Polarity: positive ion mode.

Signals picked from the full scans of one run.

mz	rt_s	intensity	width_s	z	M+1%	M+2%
614.481	910	2.3e1	31	-	-	-
133.976	911	4.1e1	28	-	-	-
147.934	912	2.3e1	19	-	-	-
243.885	914	6.3e1	65	-	-	-
117.961	914	5.5e1	30	-	-	-
184.985	915	3.2e1	36	-	-	-
112.015	915	3.1e1	8	-	-	-
111.018	916	1.1e2	9	-	-	-
371.101	917	2.8e2	7	-	-	-
554.174	917	2.7e2	4	1	49	-
555.174	917	1.5e2	6	-	-	-
372.104	917	1.3e2	3	-	-	-
537.152	917	9.0e1	6	-	-	-
557.173	917	3.1e1	5	-	-	-
614.475	917	2.2e1	9	-	-	-
519.138	918	9.8e1	5	1	43	-
373.100	918	6.8e1	5	-	-	-
139.987	918	2.7e1	14	-	-	-
115.965	919	1.1e2	42	-	-	-
138.980	919	5.6e1	53	-	-	-
133.973	919	3.4e1	8	-	-	-
658.508	919	2.5e1	6	-	-	-
223.988	919	2.1e1	13	-	-	-
101.966	921	2.1e1	25	-	-	-
245.882	922	2.8e1	6	-	-	-
145.957	922	2.8e1	20	-	-	-
570.456	922	2.4e1	21	-	-	-
149.933	923	2.5e1	28	-	-	-
271.271	927	6.7e2	5	-	-	-
272.278	927	1.8e2	5	-	-	-
256.264	927	4.3e1	5	-	-	-
240.269	927	4.1e1	3	-	-	-
273.277	927	2.6e1	5	-	-	-
614.492	927	2.4e1	7	-	-	-
186.980	929	2.2e1	12	-	-	-
182.960	930	3.8e1	12	-	-	-
526.427	930	2.7e1	15	-	-	-
482.826	932	2.1e1	14	-	-	-
536.167	935	2.5e1	17	-	-	-
339.347	936	7.4e1	12	-	-	-
